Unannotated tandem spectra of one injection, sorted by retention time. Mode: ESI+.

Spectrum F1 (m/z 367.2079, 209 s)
       m/z  rel. int.
=====================
  365.2072        100
  365.1367         67
  351.2244         12
  349.2065         27
  331.1954         31
  329.2044         10
  328.2079         25
  327.0293         12
  324.1689         28
  321.1581          5
  309.2021          7
  309.1660         34
  307.1518         20
  285.1633         15
  283.1344         17
  275.1841         22
  267.1632         20
  249.1541         31
  248.0177          7
  235.1344         20
  210.1854         17
  199.1357         37
  181.1267         24
  169.1058         31
  149.0919         32
  143.1021         34

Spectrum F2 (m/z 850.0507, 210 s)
       m/z  rel. int.
=====================
  850.0472         38
  808.9982         24
  808.0034        100
  765.9892          6
  765.9315          4
  760.4786          5
  675.9792         14
  675.2509          5
  592.0352          5
  587.7883          4
  583.9769          7
  552.0107          5
  511.2519          4
  487.0803          4
  465.6619          5
  451.9542          5
  451.2545          4
  436.9368          4
  431.9295          5
  429.9632          5
  388.9924          4
  348.9711          5
  334.0855          5
  319.9276          8
  313.1007          4
  266.1440          4
  258.9632          4
  258.8755          5
  256.9653          4
  255.1605          5
  243.1816          5
  223.1579          5
  212.1230          5
  195.1099          4
  183.1470          5
   98.0679          4

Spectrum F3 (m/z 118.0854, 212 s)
       m/z  rel. int.
=====================
  118.0861        100
   98.9527         16

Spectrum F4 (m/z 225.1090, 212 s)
       m/z  rel. int.
=====================
  225.1124        100
  207.0808         17
  200.9712         26
  194.9576         19
  191.1817         12
  183.9887         26
  182.9566         12
  181.1246         13
  180.1472         19
  159.9705         22
  152.9847         16
  141.0959         16
  111.0448         12
  105.0760         11

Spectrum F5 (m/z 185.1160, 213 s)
       m/z  rel. int.
=====================
  179.9528         15
  170.0562         24
  166.9876         22
  163.9637         18
  163.1140        100
  162.0546          6
  153.0536         29
  140.1154         23
  139.1102         29

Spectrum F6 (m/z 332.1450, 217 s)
       m/z  rel. int.
=====================
  330.2177         24
  317.3050         16
  315.2942         26
  315.2412         17
  314.1662         20
  313.1454         17
  307.2039         19
  299.2196         16
  299.0977         19
  297.2049          7
  296.1951         14
  281.0825         19
  280.2016         12
  273.1411         17
  271.0920         21
  262.1886         32
  257.1410         14
  255.9926         17
  254.0867         17
  252.9482         31
  251.1636         19
  249.1429         14
  238.1466         25
  227.1225         11
  227.0778         13
  223.1371         12
  213.1105         15
  212.1509         25
  198.1237         17
  167.0695         19
  150.0685         21
  149.0591        100
  116.9633         17
  115.0714         18
  109.0679         16
   94.0280         18

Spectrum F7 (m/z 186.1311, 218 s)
       m/z  rel. int.
=====================
  186.1328         44
  181.1335         25
  168.1431         28
  164.1194         24
  163.1172        100
  145.1090         41
  111.0484          5
   99.0626         26
   99.0423         34
   97.9644         21

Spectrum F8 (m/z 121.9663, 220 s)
       m/z  rel. int.
=====================
  121.9666        100
  121.9499         16
  121.0980         13
  121.0272          5

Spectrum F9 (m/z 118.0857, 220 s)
       m/z  rel. int.
=====================
  118.0859        100
   99.0471         14

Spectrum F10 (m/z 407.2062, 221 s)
       m/z  rel. int.
=====================
  407.2018        100
  405.2520          8
  405.1795          8
  392.3539          5
  389.2359          7
  389.1751          6
  388.2597          6
  385.0848          5
  379.2057          5
  371.2078          9
  354.2655          7
  350.2567          6
  330.1944          6
  311.0471          8
  289.1856          6
  274.1610          5
  268.9527          6
  267.1928          6
  266.1543          6
  264.1270          6
  252.1214          6
  251.1256          8
  249.1036          5
  245.1399          6
  245.1205          5
  223.1356          5
  215.1265          5
  202.1075          7
  199.0939          8
  196.1304          5
  179.0819          5
  177.1253          6
  173.0727          6
  163.0718          7
  135.0752          6
  101.0624          8

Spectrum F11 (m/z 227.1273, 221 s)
       m/z  rel. int.
=====================
  227.1304        100
  211.1061          6
  210.1632          5
  209.1436          6
  209.1211         11
  191.1774          5
  183.1034          6
  181.1177         27
  180.1457          6
  173.1319         15
  163.1096         11
  162.0946         12
  149.0618          6
  140.1227          9
  135.1231          6
  105.0741         12

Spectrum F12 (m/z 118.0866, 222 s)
       m/z  rel. int.
=====================
  118.0864        100
   93.0352         12

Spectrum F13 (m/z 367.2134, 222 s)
       m/z  rel. int.
=====================
  365.1950         96
  365.1733        100
  365.1414         76
  348.1355         38
  342.1044         50
  338.0938         87
  331.1588         47
  318.8381         41
  314.1527         50
  297.1588         45
  291.2101         60
  281.0789         66
  271.1987         41
  267.1631         78
  266.1511         50
  259.1436         50
  255.0858         44
  251.1968         54
  251.1685         48
  246.9554         51
  245.1197         40
  233.1408         58
  198.1350         66
  196.1039         62
  175.1369         90
  165.0964         43
  163.0735         67
  136.0731         48
  123.0484         62
  117.0928         95
  115.0816         51
  109.0606         42
  100.0446         64
   99.0414         59
   95.0521         63
   91.0572         90

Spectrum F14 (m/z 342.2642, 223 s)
       m/z  rel. int.
=====================
  342.2664        100
  340.2341          6
  340.1822          7
  340.0438          5
  330.1940          4
  324.2183          7
  307.1958          4
  304.2387          6
  291.1847          6
  286.9921          7
  283.8201          2
  281.2046         11
  281.1057          8
  280.9560          4
  269.2475          4
  265.1739          4
  262.1507         10
  253.1330          7
  231.1379          6
  223.0792          7
  190.1130          7
  181.0469         18
  163.0713         13
  159.1124          8
  149.1355          8
   99.0417          7

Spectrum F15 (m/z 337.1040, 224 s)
       m/z  rel. int.
=====================
  335.2175         71
  335.1932        100
  321.2498         39
  321.1581         58
  320.2149         41
  319.2886         41
  317.2104         21
  296.1571         17
  290.1063         22
  251.1314         36
  241.1376         33
  225.1530         29
  225.1111         64
  193.1242         29
  173.0781         41
  171.1344         33
  163.1166         42
  156.0818         38
  141.0932         37
   83.0222         33

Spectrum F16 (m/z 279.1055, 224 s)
       m/z  rel. int.
=====================
  277.1883         25
  277.1295         20
  262.1797         31
  261.2332         18
  260.2020          6
  243.1811         20
  238.1760         12
  237.1797         29
  233.1467         24
  221.1467         23
  219.1753         26
  208.0409         24
  205.1237         10
  205.0681         19
  195.0999         22
  173.0429        100
  159.1041         21
  149.1374         42
  149.0981         24
  149.0225         65
   97.0566         24

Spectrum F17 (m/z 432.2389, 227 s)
       m/z  rel. int.
=====================
  432.2371        100
  417.2488         11
  415.2359          9
  414.2592         15
  414.2084         15
  399.1961         13
  399.1593         14
  398.1938          8
  378.2231          9
  370.2446          9
  363.2003          8
  331.1975         10
  311.1879          9
  310.2502          8
  310.2028         11
  294.1900         12
  293.2108         13
  278.1881         20
  274.2153         13
  257.1287         11
  246.1154         11
  236.1332          9
  223.1508          8
  221.0766         13
  211.1577          9
  205.0105          9
  199.1085         10
  186.0960         13
  181.1225         15
  173.1175         18
  173.0764         10
  148.0824         17
  140.1128         12
  139.1108         20
  134.0827         11
  127.1470         11

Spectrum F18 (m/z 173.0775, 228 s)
       m/z  rel. int.
=====================
  173.0801        100
  155.0996         17
  149.9422         15

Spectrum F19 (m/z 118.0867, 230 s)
       m/z  rel. int.
=====================
  118.0839        100
   83.0860         12

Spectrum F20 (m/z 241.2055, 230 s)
       m/z  rel. int.
=====================
  241.2058        100
  223.1635         24
  223.1371         13
  216.9215         12
  214.1058         14
  209.1838         13
  207.1866         14
  184.1271         15
  166.0947         28
  165.0842         30
  164.0539          4
  140.1433         22
  123.1130         16
  121.1042         23
  108.9634         19
  100.9756         24

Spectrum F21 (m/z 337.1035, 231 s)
       m/z  rel. int.
=====================
  337.1082        100
  335.2797          6
  335.2135         22
  335.1845         35
  333.3788          3
  321.2054          7
  319.1885         15
  318.3077         10
  318.1888         11
  317.2169         17
  303.1588         10
  299.2311         13
  296.1842          8
  295.0628          7
  281.1797          7
  279.1187         12
  277.0967          4
  272.1479         10
  254.1796         14
  232.1646         16
  229.1935          7
  223.0695         15
  194.0748         10
  193.0528         13
  189.1234         11
  176.0666          7
  125.0520         13
  112.0900         12
   89.0565          8

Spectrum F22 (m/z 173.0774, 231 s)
       m/z  rel. int.
=====================
  173.0775        100
  150.0182         19
  149.9379         15
  123.9535          4

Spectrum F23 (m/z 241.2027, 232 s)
       m/z  rel. int.
=====================
  241.2003        100
  225.1212         11
  224.2053          5
  224.1714         11
  223.2088         18
  223.0977          3
  212.1356         11
  209.1082          9
  200.1937          8
  189.1311          9
  184.9957          8
  179.9642          8
  176.9538         12
  173.0374         18
  164.0825         15
  163.1158          8
  140.1385         22
  129.0893         13
  124.1182         27
  123.1166         44
   81.0678         14

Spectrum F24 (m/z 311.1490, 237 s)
       m/z  rel. int.
=====================
  311.1496        100
  309.1455         44
  303.1256         19
  293.1866         17
  292.2005         17
  291.1443         12
  287.0110         26
  275.1658         35
  270.2794         20
  264.1176         23
  249.1906         17
  246.1174         22
  233.2215         28
  232.0721         27
  209.1158         23
  207.0288         26
  204.1336         18
  195.0764         14
  179.1023         20
  177.1657         23
  177.0905         17
  164.0634         25
  161.0594         29
  159.1104         12
  135.1194         30
  107.0488         23
  101.0601         13
   97.1013         20
   95.0865         26
   93.0708         31
   79.0541         26

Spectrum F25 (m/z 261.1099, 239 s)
       m/z  rel. int.
=====================
  261.1078        100
  242.2048          4
  227.1609         50
  220.9147         22
  215.1072         15
  209.1539         14
  201.1467         27
  195.9849         32
  189.1323         21
  183.0964         10
  179.1407         18
  169.0849         35
  148.0367         13
  111.0737         23

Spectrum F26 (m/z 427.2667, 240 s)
       m/z  rel. int.
=====================
  427.2702        100
  409.3611         11
  409.1818         22
  397.2584         13
  395.2224          8
  393.2325          8
  387.1555         22
  383.1520         11
  373.2737          8
  358.2300         11
  335.1950         13
  321.1038         21
  309.1401         15
  309.0984          8
  308.1173         18
  303.1090         10
  300.1229         15
  289.1731         27
  285.1493         17
  283.1724         20
  277.1989         18
  255.2550         17
  246.0582         13
  235.1713         18
  219.2102         19
  209.1152         12
  209.0970         16
  208.0732         10
  202.0297         15
  198.1014         21
  193.1212         21
  187.1079         24
  181.1184         13
  171.1217         18
  154.0759         11
  143.1071         20

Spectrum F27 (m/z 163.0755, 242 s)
       m/z  rel. int.
=====================
  163.0773        100
  106.0391          7
  105.0334         48

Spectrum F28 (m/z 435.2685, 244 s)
       m/z  rel. int.
=====================
  433.2779         34
  433.2303         23
  433.1872         14
  403.1296         22
  402.2346         16
  401.2436         21
  401.2076         26
  388.1615         20
  383.2921         18
  383.2066         14
  379.1277         17
  375.1425         16
  351.2276         18
  337.1900         15
  301.1998         14
  301.1663         15
  295.2206         21
  289.1496         14
  283.0808         16
  261.1071         15
  245.1429         67
  240.1987         18
  233.1160         17
  232.1257         14
  231.1252        100
  229.1623         18
  227.1354         31
  221.1406         16
  213.1119         53
  209.1121         15
  181.0454         18
  180.0833         19
  177.1122         16
  175.0982         13
  154.0219         22
  133.0882         20

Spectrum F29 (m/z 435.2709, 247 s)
       m/z  rel. int.
=====================
  435.2701        100
  433.2547         20
  433.2032          7
  419.2321         11
  415.2420          7
  414.1849          7
  401.2224         10
  384.2350          3
  383.2011         10
  376.3008          8
  373.2450         11
  359.1750          8
  337.1039          6
  335.1391          6
  319.1545         14
  313.2085         12
  309.1192          7
  306.2386          8
  284.1465          4
  282.9079          6
  277.1815          9
  273.1151          9
  261.1190          6
  255.0654          6
  245.1279          2
  207.1685         11
  192.1156          2
  183.0578         10
  178.1078          6
  171.1046          4
  109.0627          9

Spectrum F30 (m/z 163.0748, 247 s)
       m/z  rel. int.
=====================
  163.0775        100
  138.9863          7
  135.0487         13
  117.0668         11
  105.0312         17

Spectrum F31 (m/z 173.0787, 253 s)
       m/z  rel. int.
=====================
  173.2109         12
  173.1392          7
  173.1165          7
  173.0783        100
  172.1687         13
  172.0959         10

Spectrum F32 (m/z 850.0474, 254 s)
       m/z  rel. int.
=====================
  850.0557         34
  847.2924          4
  809.0027          9
  807.9974        100
  695.9675          5
  677.0115          6
  675.9910         10
  655.9769          5
  563.9666          5
  549.3044          6
  545.3290          5
  544.9489          5
  439.2350          8
  409.1508          5
  407.1482          5
  359.2444          5
  341.2429          6
  313.1790          4
  300.9693          6
  299.9378          5
  289.1786          6
  265.1763          5
  258.9193          6
  251.1624          5
  236.9622          6
  210.0840          6
  208.0578          5
  186.1373          7
  181.0428          7
  177.0472          4
  168.0693          4
  167.0701         10
  155.9812          5
  139.0757          6
  128.0677          9
   94.0766          6

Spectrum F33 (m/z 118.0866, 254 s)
       m/z  rel. int.
=====================
  118.0859        100
   98.9488         14

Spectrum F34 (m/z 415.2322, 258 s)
       m/z  rel. int.
=====================
  415.2365        100
  413.2250          6
  398.2293          7
  397.2269          7
  392.2404          5
  379.2544          8
  377.2340          5
  370.2573          6
  363.2665          5
  361.2225          6
  333.2112          9
  263.0938          7
  261.0649          6
  246.1140          6
  245.1463          6
  239.1195          9
  239.0697          7
  232.0516          6
  228.1315          5
  227.1254         17
  214.0599          7
  207.1024         14
  200.1285          6
  190.1148          6
  188.1243         11
  188.0198          8
  183.0973          8
  181.0496         12
  177.1292          8
  176.0456          6
  173.1099          7
  171.1435          6
  171.1045          6
  167.0683          6
  125.0973         13
  115.0345          6

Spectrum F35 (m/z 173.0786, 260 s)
       m/z  rel. int.
=====================
  173.0770        100
  154.0883          8
  149.9437          9
  131.9306         11
  126.1024         17
  109.1015         20

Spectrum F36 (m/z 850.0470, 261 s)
       m/z  rel. int.
=====================
  817.3615          5
  809.0120         19
  808.0094        100
  693.9820          5
  688.2604          5
  675.9625          7
  613.2893          5
  563.9760         11
  561.3341          6
  543.9615          6
  471.3071          5
  460.9756          5
  431.9586          9
  430.1560          6
  424.9854          5
  367.2465          6
  359.9475          7
  339.9373         11
  329.1289          5
  328.9633          8
  323.9583          8
  294.1620          6
  267.0647          5
  266.9425          6
  263.0908          7
  248.9217          5
  245.9306         14
  234.9460          5
  232.1369          5
  227.9293          7
  187.1552          7
  182.1117          7
  175.9864          5
  175.1106          7
  175.0812          5
  173.9929          6

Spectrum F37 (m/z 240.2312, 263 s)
       m/z  rel. int.
=====================
  223.2059         75
  223.1292         75
  217.0710         65
  207.1677         54
  205.1201         56
  203.1427         90
  200.1243         63
  198.1657         59
  193.1574         73
  183.1021         49
  178.1214        100
  164.0820         43
  143.1086         64
  135.1188         70
  124.0460         73
  123.0804         85
  111.1190         15
  102.0485         55

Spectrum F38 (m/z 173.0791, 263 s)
       m/z  rel. int.
=====================
  173.0773        100
  167.9500         16
  131.9225         14
  116.0488         25
  114.0925         10

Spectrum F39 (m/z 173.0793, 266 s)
       m/z  rel. int.
=====================
  173.0827        100
  149.9409         24
  131.9314         20
  131.0856          6
   99.0827         14

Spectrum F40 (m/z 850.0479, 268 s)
       m/z  rel. int.
=====================
  850.0524         42
  837.4103          6
  810.0162          7
  809.0106         14
  808.0082        100
  787.4424          6
  711.3474          4
  675.9879         15
  655.9669          9
  626.3181          5
  583.0282          5
  563.9725         12
  533.1901          5
  523.9653          7
  479.1744          6
  451.9805          5
  398.1595          6
  384.1530          6
  383.2385          5
  363.1984          5
  359.9581          6
  337.2026          4
  331.2378          6
  331.1630          4
  327.1761          5
  317.9453          7
  302.1536          6
  297.0729          7
  275.1613          6
  247.9356          5
  246.9219          5
  216.9548          5
  203.1155          4
  181.0851          5
  178.0872          5
  147.1118          5

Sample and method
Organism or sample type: Homo sapiens
Instrument: maXis
Preparation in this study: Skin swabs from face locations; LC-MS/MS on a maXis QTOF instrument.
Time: day 14, 84 hours after use
Material: facial skin swab
Treatment: Colgate facial cleanser
Data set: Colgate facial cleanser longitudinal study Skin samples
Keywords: Facial cleanser, skin, temporal
